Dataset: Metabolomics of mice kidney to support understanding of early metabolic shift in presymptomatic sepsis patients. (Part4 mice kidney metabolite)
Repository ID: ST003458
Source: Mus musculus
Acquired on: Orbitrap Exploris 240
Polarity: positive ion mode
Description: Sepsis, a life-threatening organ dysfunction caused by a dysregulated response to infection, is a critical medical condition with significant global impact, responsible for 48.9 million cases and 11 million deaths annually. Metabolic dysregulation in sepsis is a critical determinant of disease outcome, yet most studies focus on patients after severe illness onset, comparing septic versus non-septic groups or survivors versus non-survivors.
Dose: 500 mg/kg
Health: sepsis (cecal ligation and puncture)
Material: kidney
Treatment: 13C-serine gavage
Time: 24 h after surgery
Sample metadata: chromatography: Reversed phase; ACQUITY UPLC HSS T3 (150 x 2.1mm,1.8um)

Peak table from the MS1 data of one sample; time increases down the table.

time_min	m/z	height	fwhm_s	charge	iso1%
4.90	240.087	1.6e6	3	1	11
4.90	389.223	7.1e5	3	3	65
4.90	317.182	6.7e5	3	-	-
4.92	435.202	3.5e6	3	1	18
4.92	359.240	3.0e6	3	1	16
4.92	337.191	6.3e5	3	2	32
4.92	217.118	6.3e5	3	-	-
4.93	259.161	2.2e6	3	3	42
4.93	317.698	1.4e6	3	2	30
4.93	535.306	1.2e6	3	3	96
4.93	222.656	8.1e5	3	-	-
4.93	164.057	6.3e5	3	-	-
4.93	415.197	6.2e5	3	2	38
4.93	212.135	5.2e5	3	-	-
4.93	270.648	4.9e5	3	2	32
4.93	165.041	4.8e5	3	-	-
4.94	175.048	2.4e6	3	-	-
4.94	168.065	1.4e6	3	-	-
4.94	489.249	1.3e6	3	2	44
4.94	260.197	1.0e6	3	-	-
4.94	251.064	8.0e5	3	-	-
4.94	145.049	7.3e5	3	-	-
4.94	226.107	6.8e5	3	-	-
4.94	336.711	6.3e5	2	-	-
4.94	136.039	5.3e5	2	-	-
4.95	253.118	2.2e6	4	1	13
4.95	356.745	1.9e6	3	2	39
4.95	430.241	1.2e6	3	1	19
4.95	291.672	1.1e6	3	-	-
4.95	359.265	9.6e5	3	-	-
4.95	404.214	8.9e5	4	-	-
4.95	222.079	8.2e5	3	-	-
4.95	278.125	7.8e5	3	-	-
4.95	411.272	5.9e5	3	-	-
4.95	311.665	4.5e5	3	-	-
4.96	398.204	1.2e6	3	1	18
4.96	260.635	1.0e6	3	-	-
4.96	270.156	8.7e5	3	2	20
4.96	520.263	4.5e5	3	-	-
4.97	174.124	1.9e6	3	-	-
4.97	381.213	9.9e5	3	1	20
4.97	258.174	7.3e5	3	-	-
4.97	264.144	6.8e5	6	1	12
4.97	301.151	6.4e5	3	-	-
4.97	112.050	5.5e5	3	-	-
4.97	285.181	5.4e5	3	-	-
4.97	415.746	4.8e5	2	2	36
4.97	292.133	4.7e5	4	-	-
4.99	482.236	3.3e6	3	1	20
4.99	86.060	2.5e6	3	1	3
4.99	465.293	1.4e6	3	3	77
4.99	146.081	8.7e5	3	-	-
4.99	697.436	6.4e5	3	2	75
4.99	396.746	5.7e5	3	-	-
4.99	484.300	5.3e5	3	3	83
4.99	365.235	4.5e5	3	-	-
4.99	445.241	4.4e5	3	-	-
5.00	239.103	2.7e6	3	-	-
5.00	478.108	9.0e5	3	1	22
5.00	385.129	5.9e5	2	-	-
5.00	417.246	5.8e5	3	-	-
5.00	568.976	5.7e5	3	3	98
5.01	222.112	9.2e5	11	-	-
5.01	225.121	9.1e5	3	-	-
5.01	393.198	8.5e5	3	-	-
5.01	244.129	5.1e5	3	-	-
5.01	425.215	5.0e5	3	-	-
5.01	389.251	4.6e5	3	-	-
5.02	467.267	3.0e6	3	2	50
5.02	147.047	2.4e6	3	-	-
5.02	498.256	1.9e6	3	1	26
5.02	164.074	1.5e6	3	-	-
5.02	246.145	1.3e6	3	-	-
5.02	320.171	9.1e5	3	1	18
5.02	375.235	5.3e5	3	-	-
5.02	402.246	5.0e5	3	-	-
5.03	436.272	1.8e6	3	2	44
5.03	432.209	9.8e5	3	-	-
5.03	466.241	9.7e5	3	-	-
5.03	340.198	7.7e5	3	1	16
5.03	328.696	6.4e5	3	-	-
5.03	70.065	6.1e5	3	-	-
5.03	437.250	4.5e5	3	1	23
5.04	387.272	2.7e6	3	1	19
5.04	359.265	1.1e6	3	-	-
5.04	556.284	9.7e5	2	-	-
5.04	632.842	8.1e5	3	2	68
5.04	257.113	6.0e5	5	-	-
5.04	326.182	5.3e5	3	-	-
5.05	359.240	3.6e6	3	1	16
5.05	459.293	1.5e6	3	-	-
5.05	471.220	1.3e6	3	1	25
5.05	276.144	1.2e6	3	-	-
5.05	515.192	9.5e5	3	-	-
5.05	432.155	8.5e5	3	1	29
5.05	370.209	7.4e5	3	-	-
5.05	317.182	5.2e5	6	1	12
5.05	530.304	4.7e5	3	-	-
5.06	262.165	3.4e6	3	1	14
5.06	153.066	2.7e6	3	1	9
5.06	366.698	1.5e6	3	2	38
5.06	732.389	1.4e6	3	-	-
5.06	409.219	8.8e5	3	-	-
5.06	460.289	8.5e5	3	1	24
5.06	140.056	8.3e5	3	-	-
5.06	138.043	6.3e5	3	-	-
5.06	575.125	5.7e5	3	1	33
5.07	417.246	2.7e6	4	1	19
5.07	319.709	2.3e6	3	2	34
5.07	375.235	1.4e6	3	1	18
5.07	388.256	9.3e5	3	1	14
5.07	442.769	8.1e5	3	-	-
5.07	217.118	7.7e5	3	-	-
5.07	638.410	5.5e5	3	-	-
5.07	597.327	5.5e5	2	3	84
5.08	291.070	3.4e6	5	1	14
5.08	310.176	2.4e6	9	1	17
5.08	345.225	2.3e6	3	1	13
5.08	502.786	1.7e6	3	2	55
5.08	201.123	9.9e5	3	-	-
5.08	307.044	9.8e5	5	1	19
5.08	515.794	7.8e5	3	2	54
5.08	316.187	5.8e5	3	-	-
5.08	336.724	4.8e5	3	2	37
5.10	274.176	9.8e5	3	-	-
5.10	479.256	8.8e5	3	2	52
5.10	223.117	8.6e5	15	1	11
5.10	427.266	8.2e5	3	2	50
5.10	388.154	6.5e5	3	-	-
5.10	327.670	6.1e5	3	-	-
5.10	427.230	4.7e5	3	-	-
5.11	359.265	2.9e6	3	1	18
5.11	205.053	1.2e6	3	-	-
5.11	374.240	6.8e5	3	-	-
5.11	490.161	6.0e5	3	-	-
5.11	269.113	4.9e5	3	-	-
5.11	572.352	4.3e5	3	-	-
5.12	284.166	1.5e6	3	2	27
5.12	374.204	1.3e6	3	1	16
5.12	284.099	9.2e5	3	-	-
5.12	152.057	7.9e5	3	-	-
5.12	428.287	6.7e5	3	1	21
5.12	490.599	6.4e5	3	3	70
5.13	189.123	3.2e6	3	-	-
5.13	331.198	1.3e6	3	-	-
5.13	290.171	1.2e6	3	1	14
5.13	331.234	6.7e5	3	-	-
5.13	284.124	6.7e5	3	-	-
5.13	302.135	6.5e5	3	-	-
5.13	342.127	6.4e5	3	-	-
5.13	508.288	5.4e5	3	-	-
5.13	360.706	5.1e5	3	-	-
5.13	332.182	4.5e5	3	-	-
5.14	144.065	1.7e6	3	-	-
5.14	225.121	1.6e6	3	1	9
5.14	405.271	1.5e6	3	-	-
5.14	204.087	1.2e6	3	-	-
5.14	529.309	1.1e6	3	-	-
5.14	430.229	1.0e6	3	1	26
5.14	522.277	7.0e5	3	-	-
5.14	226.068	6.8e5	4	-	-
5.14	471.220	6.6e5	3	1	26
5.14	406.218	4.6e5	3	-	-
5.15	89.060	1.7e6	3	-	-
5.15	246.145	8.9e5	3	-	-
5.15	588.309	6.1e5	3	-	-
5.15	320.170	5.8e5	3	-	-
5.15	332.170	5.7e5	3	1	17
5.15	344.674	5.5e5	3	2	36
5.15	173.078	4.5e5	3	-	-
5.16	280.129	2.6e6	3	1	15
5.16	409.219	1.3e6	3	1	20
5.16	485.235	1.1e6	3	1	23
5.16	529.824	4.8e5	4	2	54
5.16	317.218	4.6e5	3	-	-
5.16	286.176	4.3e5	4	-	-
5.17	346.090	2.1e6	3	1	11
5.17	318.165	8.1e5	3	-	-
5.17	475.287	7.1e5	3	1	24
5.17	216.086	7.0e5	3	-	-
5.17	361.207	7.0e5	3	1	12
5.17	245.112	7.0e5	3	-	-
5.17	296.123	6.7e5	3	-	-
5.17	601.834	4.9e5	3	-	-
5.18	141.018	3.4e6	3	1	14
5.18	254.123	2.9e6	3	1	17
5.18	177.039	2.6e6	3	1	14
5.18	85.028	2.3e6	3	1	9
5.18	275.052	8.3e5	3	-	-
5.18	215.660	7.5e5	3	2	20
5.18	292.168	6.5e5	3	-	-
5.18	389.250	6.2e5	3	1	18
5.18	337.021	6.1e5	3	-	-
5.18	293.112	5.7e5	3	-	-
5.18	199.021	5.6e5	3	-	-
5.18	506.761	5.4e5	3	-	-
5.18	362.155	5.0e5	3	-	-
5.18	444.260	4.8e5	2	-	-
5.18	347.228	4.8e5	3	-	-
5.18	274.139	4.7e5	2	-	-
5.18	347.192	4.6e5	5	-	-
5.20	253.118	3.6e6	3	-	-
5.20	215.139	2.7e6	8	1	11
5.20	276.155	2.4e6	3	1	11
5.20	391.218	1.3e6	3	-	-
5.20	345.212	1.2e6	3	-	-
5.20	275.074	9.1e5	3	-	-
5.20	398.737	8.1e5	3	2	47
5.20	417.245	6.4e5	3	-	-
5.20	298.137	6.0e5	3	-	-
5.20	430.277	5.9e5	3	-	-
5.20	90.055	5.7e5	3	-	-
5.20	499.286	5.5e5	3	-	-
5.20	243.182	5.3e5	3	-	-
5.20	294.160	4.4e5	2	-	-
5.21	400.201	3.3e6	3	2	39
5.21	287.171	2.2e6	3	2	28
5.21	573.335	1.9e6	3	1	29
5.21	71.049	1.7e6	3	-	-
5.21	387.271	1.3e6	3	1	18
5.21	444.293	1.1e6	3	-	-
5.21	799.394	8.4e5	3	1	36
5.21	359.204	7.6e5	3	-	-
5.21	375.187	5.8e5	3	-	-
5.21	668.373	5.1e5	3	-	-
5.21	308.158	5.1e5	3	-	-
5.21	117.054	4.9e5	3	-	-
5.21	289.176	4.7e5	2	-	-
5.22	359.240	2.2e6	3	1	16
5.22	318.185	1.1e6	3	2	35
5.22	327.155	6.7e5	3	-	-
5.23	556.309	2.4e6	3	1	28
5.23	486.304	1.4e6	3	-	-
5.23	217.118	1.1e6	3	-	-
5.23	208.133	9.8e5	5	1	14
5.23	276.144	8.3e5	3	-	-
5.23	243.655	7.7e5	3	-	-
5.23	244.191	5.8e5	3	-	-
5.23	555.253	5.4e5	3	-	-
5.23	366.685	5.0e5	3	-	-
5.23	199.108	4.8e5	3	-	-
5.23	464.254	4.4e5	3	-	-
5.24	488.283	3.0e6	3	1	20
5.24	310.140	1.5e6	3	-	-
5.24	331.234	1.1e6	3	1	17
5.24	113.060	6.3e5	3	-	-
5.25	72.081	2.9e6	3	1	4
5.25	211.105	1.7e6	3	-	-
5.25	183.113	1.6e6	3	1	10
5.25	549.617	1.6e6	3	3	86
5.25	424.199	8.2e5	3	2	37
5.25	503.282	6.4e5	3	1	32
5.25	823.922	5.9e5	3	2	96
5.25	188.092	5.9e5	5	-	-
5.25	98.060	5.2e5	2	-	-
5.25	170.081	4.5e5	3	-	-
5.26	166.047	2.2e6	3	1	13
5.26	126.055	1.3e6	3	-	-
5.26	168.054	1.2e6	3	-	-
5.26	560.305	7.8e5	3	-	-
5.26	629.325	6.9e5	3	1	36
5.26	128.062	6.6e5	3	-	-
5.26	324.192	5.7e5	3	-	-
5.26	288.144	5.5e5	5	1	10
5.27	241.116	1.2e6	3	-	-
5.27	260.161	1.1e6	3	-	-
5.27	357.213	1.0e6	3	-	-
5.27	304.150	9.3e5	3	-	-
5.27	283.129	8.8e5	3	-	-
5.27	485.576	8.0e5	3	3	73
5.27	451.295	7.9e5	3	2	58
5.27	201.123	7.7e5	3	-	-
5.27	727.861	7.1e5	3	2	71
5.27	553.298	5.2e5	3	-	-
5.27	331.198	4.9e5	3	-	-
5.28	365.222	1.7e6	3	2	42
5.28	482.708	1.5e6	3	2	48
5.28	551.312	9.1e5	3	2	58
5.28	283.177	8.6e5	3	-	-
5.28	466.740	8.4e5	3	2	55
5.28	462.269	8.4e5	3	2	51
5.28	439.214	4.3e5	3	-	-
5.29	464.235	2.0e6	3	1	21
5.29	538.826	1.6e6	3	2	57
5.29	359.553	1.3e6	3	3	68
5.29	578.628	9.8e5	3	3	102
5.29	431.225	7.9e5	3	1	19
5.29	344.703	5.0e5	3	2	35
5.29	245.100	4.9e5	5	-	-
5.31	387.272	1.8e6	3	1	17
5.31	346.198	1.4e6	3	-	-
5.31	333.192	9.1e5	3	-	-
5.31	272.190	6.3e5	3	-	-
5.31	403.230	4.7e5	3	-	-
5.31	377.185	4.4e5	2	-	-
5.32	235.111	2.1e6	3	-	-
5.32	245.150	2.0e6	3	2	26
5.32	409.220	1.4e6	3	1	23
5.32	580.349	1.2e6	3	2	59
5.32	533.236	1.2e6	3	-	-
5.32	365.128	9.3e5	3	-	-
5.32	201.073	8.8e5	3	-	-
5.32	387.236	5.8e5	3	3	80
5.32	132.102	4.9e5	3	-	-
5.33	433.302	2.1e6	3	1	21
5.33	239.137	1.9e6	2	-	-
5.33	361.245	1.6e6	3	1	19
5.33	328.198	1.3e6	3	2	33
5.33	402.246	1.3e6	3	1	19
5.33	430.278	1.2e6	3	1	20
5.33	118.086	9.7e5	16	-	-
5.33	302.196	9.2e5	3	-	-
5.33	489.293	8.2e5	3	-	-
5.33	370.209	4.4e5	3	-	-
5.34	153.041	2.9e6	3	-	-
5.34	285.083	2.0e6	3	-	-
5.34	307.065	1.5e6	3	-	-
5.34	277.164	1.3e6	3	-	-
5.34	451.267	1.2e6	3	-	-
5.34	192.138	9.0e5	5	-	-
5.34	396.225	7.3e5	3	2	38
5.34	244.171	4.4e5	2	-	-
5.35	211.071	3.2e6	3	1	14
5.35	332.171	2.4e6	5	1	17
5.35	213.078	1.5e6	3	-	-
5.35	417.198	1.3e6	3	1	18
5.35	345.225	1.2e6	3	1	16
5.35	391.183	1.1e6	3	-	-
5.35	359.229	9.1e5	3	-	-
5.35	292.133	8.6e5	3	-	-
5.35	586.362	6.4e5	3	2	65
5.35	514.600	6.2e5	3	3	68
5.35	637.355	5.3e5	3	2	62
5.35	529.285	5.3e5	3	-	-
5.35	297.108	5.2e5	3	-	-
5.36	186.076	2.6e6	3	1	11
5.36	416.287	2.5e6	3	1	20
5.36	267.643	2.5e6	3	2	23
5.36	235.658	2.3e6	3	2	23
5.36	226.069	2.0e6	3	-	-
5.36	204.087	1.8e6	3	-	-
5.36	534.279	1.7e6	3	-	-
5.36	470.309	1.7e6	3	1	23
5.36	201.123	1.6e6	3	-	-
5.36	391.712	1.2e6	3	2	39
5.36	188.083	1.1e6	3	-	-
5.36	581.252	7.8e5	3	2	56
5.36	228.075	7.6e5	3	-	-
5.36	311.124	7.1e5	3	-	-
5.36	206.093	7.0e5	3	-	-
5.36	279.134	6.1e5	3	-	-
5.36	158.081	5.7e5	3	-	-
5.36	293.113	5.4e5	3	-	-
5.36	771.397	5.1e5	3	2	81
5.37	352.198	2.4e6	3	1	16
5.37	499.239	1.4e6	3	-	-
5.37	577.281	1.2e6	3	2	56
5.37	115.075	1.2e6	2	-	-
5.37	440.176	9.6e5	3	1	25
5.37	321.706	8.1e5	3	2	33
5.37	275.125	5.9e5	3	-	-
5.37	389.239	5.4e5	3	-	-
5.37	530.240	5.1e5	3	-	-
5.37	335.703	4.8e5	4	2	31
5.37	374.183	4.6e5	3	-	-
5.37	332.182	4.5e5	3	-	-
5.38	172.097	3.4e6	3	1	15
5.38	76.039	2.8e6	4	-	-
5.38	421.193	2.0e6	3	-	-
5.38	214.096	1.7e6	3	-	-
5.38	174.104	1.6e6	3	-	-
5.38	538.802	1.1e6	3	2	54
5.38	443.175	1.1e6	3	-	-
5.38	377.128	8.9e5	3	-	-
5.38	234.074	6.5e5	3	-	-
5.38	266.092	5.8e5	3	-	-
5.39	331.234	2.1e6	3	1	17
5.39	150.055	1.3e6	3	-	-
5.39	303.145	1.3e6	3	1	17
5.39	416.262	8.9e5	3	1	20
5.39	151.061	7.3e5	3	-	-
5.39	847.417	7.2e5	2	1	35
5.39	136.062	5.2e5	3	-	-
5.39	183.076	4.8e5	3	-	-
5.39	464.296	4.5e5	3	-	-
5.40	375.235	1.1e6	3	1	13
5.40	459.252	1.1e6	4	2	42
5.40	359.265	7.1e5	3	-	-
5.40	338.202	7.0e5	3	2	33
5.40	490.765	6.1e5	3	2	38
5.40	397.172	4.5e5	3	-	-
5.42	485.359	2.1e6	3	1	32
5.42	199.108	1.3e6	3	-	-
5.42	445.770	1.0e6	3	-	-
5.42	285.083	1.0e6	3	-	-
5.42	307.065	6.2e5	3	-	-
5.42	431.219	6.2e5	3	2	40
5.43	505.791	8.1e5	3	2	48
5.43	372.704	7.0e5	3	2	37
5.43	372.687	6.6e5	3	2	46
